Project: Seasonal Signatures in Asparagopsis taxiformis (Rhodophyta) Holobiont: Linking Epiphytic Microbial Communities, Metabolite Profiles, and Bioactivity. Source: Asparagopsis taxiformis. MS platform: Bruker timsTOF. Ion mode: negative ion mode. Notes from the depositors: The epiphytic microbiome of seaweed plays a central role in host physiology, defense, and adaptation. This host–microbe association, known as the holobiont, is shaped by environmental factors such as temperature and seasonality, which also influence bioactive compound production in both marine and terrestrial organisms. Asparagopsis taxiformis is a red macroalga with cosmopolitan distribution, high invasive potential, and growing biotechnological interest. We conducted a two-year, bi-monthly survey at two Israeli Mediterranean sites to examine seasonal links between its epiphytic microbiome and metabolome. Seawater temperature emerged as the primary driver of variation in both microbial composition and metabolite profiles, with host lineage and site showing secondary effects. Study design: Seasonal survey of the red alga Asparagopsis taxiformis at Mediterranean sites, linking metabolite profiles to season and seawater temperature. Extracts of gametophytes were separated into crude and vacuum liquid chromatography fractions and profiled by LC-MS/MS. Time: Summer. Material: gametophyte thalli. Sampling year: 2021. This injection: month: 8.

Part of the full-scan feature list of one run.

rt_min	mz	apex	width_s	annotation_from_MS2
6.84	269.133	4.8e3	7
6.91	485.276	9.1e3	7
6.91	545.296	6.3e3	7
6.91	594.963	5.7e3	7
6.93	435.143	6.1e3	9
6.93	541.286	6.0e3	8
6.93	563.269	5.7e3	8
6.95	311.168	1.9e5	9
6.95	270.141	4.9e4	8
6.95	351.161	1.2e4	9
6.95	271.140	6.2e3	9
6.95	457.125	6.1e3	12
6.99	309.174	1.8e4	7
7.01	199.170	2.4e4	8
7.01	481.257	6.6e3	7
7.04	305.215	5.0e3	13
7.04	344.828	4.4e3	10
7.06	555.284	1.1e5	10
7.06	577.267	1.2e4	7
7.06	599.247	6.1e3	10
7.08	297.243	5.4e3	16
7.10	483.272	1.5e4	7	LPG 16:0, C22H45O9P [M-H]-
7.10	470.724	5.7e3	11
7.13	277.148	9.6e4	8
7.13	353.200	1.0e4	7
7.19	325.184	2.1e5	10
7.19	365.175	1.3e4	8
7.19	471.140	6.7e3	10
7.19	449.159	6.4e3	10
7.19	383.186	4.4e3	10
7.21	605.354	6.6e3	6
7.21	397.226	5.8e3	6
7.23	362.237	7.4e3	6
7.25	293.179	2.5e4	6
7.25	249.186	6.1e3	7
7.27	421.226	2.7e4	6
7.27	435.275	8.6e3	8
7.27	385.259	5.4e3	7
7.31	284.156	1.1e4	8
7.31	299.259	5.7e3	19
7.35	487.342	6.9e3	9
7.39	653.375	2.3e4	6
7.39	713.396	1.6e4	6
7.39	393.268	1.2e4	6
7.39	675.357	7.3e3	5
7.39	225.186	4.7e3	9
7.46	339.200	1.6e5	8	C19H31O3S-
7.46	379.192	1.0e4	8
7.46	485.156	4.8e3	7
7.47	435.311	5.9e3	6
7.47	357.070	5.0e3	6
7.51	213.186	8.6e3	7
7.51	485.290	5.0e3	8
7.53	489.306	1.3e4	6
7.53	549.327	1.0e4	6
7.53	437.290	9.4e3	8
7.53	461.290	6.3e3	9
7.55	337.205	1.5e4	6
7.61	719.367	8.7e3	7
7.61	369.300	5.0e3	10
7.62	275.202	7.4e3	8
7.64	297.243	1.1e4	15
7.64	313.238	7.5e3	11
7.68	381.231	9.8e3	6
7.70	473.282	1.8e4	6
7.70	590.309	1.0e4	8
7.72	251.202	4.4e3	10
7.74	377.246	5.9e3	5
7.76	299.201	5.7e4	7
7.76	623.416	1.9e4	7
7.76	459.311	1.9e4	6
7.76	425.257	6.1e3	6
7.76	267.233	5.8e3	6
7.80	289.009	6.1e3	7
7.80	321.210	6.0e3	6
7.86	233.155	1.5e4	7
7.88	239.202	9.6e3	8
7.90	255.233	9.5e4	12
7.90	435.206	6.5e3	6
7.96	327.290	2.7e4	7
7.98	227.201	2.4e5	8
7.98	301.217	4.5e4	7
8.01	491.322	8.0e4	6
8.01	551.343	6.7e4	6
8.01	527.298	2.8e4	6
8.01	537.327	1.4e4	6
8.01	513.304	1.3e4	7
8.01	592.325	6.5e3	8
8.06	623.319	5.7e3	6
8.06	447.274	5.5e3	5
8.06	280.155	5.4e3	5
8.08	277.217	1.5e4	10
8.10	250.145	5.6e3	6
8.12	618.341	8.1e3	6
8.12	419.256	4.8e3	5
8.17	517.338	4.9e3	11
8.20	419.316	5.2e3	7
8.22	461.330	1.9e4	7
8.24	449.222	9.7e3	6
8.27	205.160	2.5e5	7
8.27	666.059	7.5e3	6
8.29	281.248	2.5e4	13
8.29	349.274	4.8e3	7
8.32	253.217	1.6e5	10
8.32	493.298	4.9e3	7
8.32	481.298	4.6e3	6
8.37	449.329	2.2e4	6
8.37	291.197	7.8e3	6
8.39	363.290	1.0e4	7
8.39	536.362	6.7e3	5
8.42	341.269	5.1e3	7
8.44	303.233	1.1e5	7
8.44	456.229	8.0e3	7
8.46	507.314	6.2e3	12
8.48	241.217	1.9e5	8
8.48	495.314	7.0e3	8
8.51	475.346	5.5e4	6
8.53	279.233	1.1e5	8
8.53	353.306	4.8e4	8
8.59	463.288	2.0e4	6
8.59	433.332	1.2e4	14
8.59	363.290	7.1e3	8
8.64	301.217	3.7e4	14
8.64	485.326	5.0e3	6
8.67	463.342	9.0e3	7	C28H47O5-
8.67	686.430	6.7e3	12
8.67	329.249	5.4e3	7
8.69	509.330	3.6e4	7
8.75	305.197	7.5e4	38
8.75	267.233	2.5e4	14
8.75	352.322	1.2e4	7
8.75	412.343	1.2e4	9
8.75	484.304	1.2e4	5
8.78	477.303	8.5e4	7
8.78	465.303	8.1e4	9
8.78	351.290	2.1e4	9
8.78	669.456	6.3e3	7
8.81	341.269	6.0e3	7
8.84	305.248	9.0e3	7
8.84	467.231	4.5e3	74
8.87	447.347	4.5e4	7
8.87	534.302	9.1e3	5
8.90	701.410	6.6e3	7
8.90	523.345	4.7e3	11
8.93	479.319	1.2e5	7
8.93	680.316	6.5e3	40
8.93	516.287	6.0e3	44
8.96	255.233	3.2e6	7
8.96	329.288	6.7e4	80
8.96	377.305	6.4e4	7
8.96	585.527	5.6e4	9
8.96	561.437	1.0e4	9
8.96	729.623	8.9e3	9
8.96	896.539	5.0e3	9
8.96	323.220	4.9e3	7
8.96	663.503	4.6e3	9
8.96	345.072	4.5e3	9
8.99	491.319	5.3e4	9
9.03	785.449	4.8e4	7
9.03	355.321	8.0e3	11
9.06	590.445	2.0e4	7
9.09	477.358	9.2e3	9
9.12	493.335	5.9e5	7
9.12	303.233	6.5e4	9
9.12	331.265	7.6e3	7
9.12	811.466	6.4e3	9
9.15	281.249	1.2e6	9
9.15	655.421	2.7e4	6
9.15	611.543	2.1e4	9
9.15	600.389	1.1e4	7
9.15	610.417	6.2e3	9
9.15	564.411	6.0e3	7
9.18	443.241	5.3e4	73
9.18	588.430	1.5e4	6
9.18	331.056	1.1e4	9
9.18	236.916	1.1e4	57
9.18	505.393	1.0e4	7
9.18	138.940	8.3e3	13
9.18	140.938	6.7e3	17
9.18	238.912	4.9e3	54
9.21	461.363	7.4e4	8	C29H49O4-
9.21	295.264	9.2e3	17
9.24	604.461	2.0e4	8
9.24	787.466	1.9e4	9
9.24	563.399	8.9e3	11
9.28	695.311	3.1e4	8
9.28	604.426	8.1e3	8
9.28	499.363	5.3e3	8
9.28	634.471	4.9e3	6
9.31	737.451	2.1e5	8
9.31	415.306	2.7e4	9
9.31	590.445	1.6e4	9
9.31	607.425	1.1e4	13
9.31	401.291	6.8e3	9
9.31	531.408	4.6e3	8
9.34	763.465	4.9e4	8
9.34	408.267	3.6e4	67
9.37	307.264	8.8e3	13
9.40	813.482	1.8e5	8	SQDG 34:4, C43H74O12S [M-H]-
9.40	606.440	1.0e4	8
